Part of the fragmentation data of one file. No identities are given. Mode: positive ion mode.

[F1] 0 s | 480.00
strong (>30%): 365.1268
medium (5-30%): 337.1443 323.9179 322.9073 462.0547
weak (<5%): 452.0862

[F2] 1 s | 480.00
strong (>30%): 365.1277
medium (5-30%): 337.1450 323.9183 322.9070 462.0551
weak (<5%): 452.0822

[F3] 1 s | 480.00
strong (>30%): 365.1271
medium (5-30%): 337.1440 323.9156 322.9059 462.0520
weak (<5%): 452.0841

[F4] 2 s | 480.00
strong (>30%): 365.1271
medium (5-30%): 337.1453 323.9149 322.9075 462.0568
weak (<5%): 452.0834

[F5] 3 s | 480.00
strong (>30%): 365.1282
medium (5-30%): 337.1440 323.9149 322.9091 462.0590
weak (<5%): 452.0798

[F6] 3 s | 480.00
strong (>30%): 365.1293
medium (5-30%): 337.1436 323.9155 322.9103 462.0541
weak (<5%): 452.0779

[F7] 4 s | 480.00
strong (>30%): 365.1290
medium (5-30%): 337.1385 323.9163 322.9179 462.0590
weak (<5%): 452.0727

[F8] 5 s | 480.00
strong (>30%): 365.1286
medium (5-30%): 337.1434 323.9144 322.9077 462.0604
weak (<5%): 452.0717

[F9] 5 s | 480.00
strong (>30%): 365.1283
medium (5-30%): 337.1427 323.9139 322.9062 462.0585
weak (<5%): 452.0683

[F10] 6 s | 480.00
strong (>30%): 365.1257
medium (5-30%): 337.1413 323.9120 322.9038 462.0544
weak (<5%): 452.0653

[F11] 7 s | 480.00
strong (>30%): 365.1255
medium (5-30%): 337.1413 323.9120 322.9062 462.0503
weak (<5%): 452.0674

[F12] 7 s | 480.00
strong (>30%): 365.1251
medium (5-30%): 337.1425 323.9102 322.9085 462.0528
weak (<5%): 452.0710

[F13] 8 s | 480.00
strong (>30%): 365.1279
medium (5-30%): 337.1431 323.9148 322.9087 462.0534
weak (<5%): 452.0781

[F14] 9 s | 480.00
strong (>30%): 365.1277
medium (5-30%): 337.1417 323.9124 322.9079 462.0550

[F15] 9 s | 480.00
strong (>30%): 365.1267
medium (5-30%): 337.1406 323.9142 322.9084 462.0522
weak (<5%): 452.0840

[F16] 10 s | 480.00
strong (>30%): 365.1246
medium (5-30%): 337.1392 323.9124 322.9069 462.0518
weak (<5%): 452.0842

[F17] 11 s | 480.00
strong (>30%): 365.1253
medium (5-30%): 337.1376 323.9131 322.9095 462.0517
weak (<5%): 452.0837

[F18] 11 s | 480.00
strong (>30%): 365.1243
medium (5-30%): 337.1370 323.9137 322.9092 462.0583

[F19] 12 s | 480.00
strong (>30%): 365.1221
medium (5-30%): 337.1358 323.9114 322.9066 462.0572

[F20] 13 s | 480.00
strong (>30%): 365.1230
medium (5-30%): 337.1245 323.9123 322.9092 462.0574

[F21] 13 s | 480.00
strong (>30%): 365.1234
medium (5-30%): 337.1237 323.9114 322.9091 462.0558

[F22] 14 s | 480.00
strong (>30%): 365.1234
medium (5-30%): 337.1241 323.9103 322.9086 462.0529

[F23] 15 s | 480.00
strong (>30%): 365.1238
medium (5-30%): 337.1437 323.9116 322.9105 462.0560

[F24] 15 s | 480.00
strong (>30%): 365.1252
medium (5-30%): 337.1437 323.9146 322.9129 462.0594

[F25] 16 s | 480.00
strong (>30%): 365.1240
medium (5-30%): 337.1429 323.9122 322.9122 462.0604

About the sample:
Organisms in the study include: Serratia, Stenotrophomonas, Pantoea, Xenorhabdus
MS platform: LTQ Velos
Study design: Bacteria isolated from the guts of cycad-feeding insects were profiled for siderophores, including desferrioxamines. Metabolites were collected as pooled HPLC peaks from cultures grown with and without ferric iron, and molecular networking compared Serratia, Pantoea and Stenotrophomonas.
Run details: material: bacterial culture extract
Project: desferrioxamine of bacteria from insects feed in cycads
Accession: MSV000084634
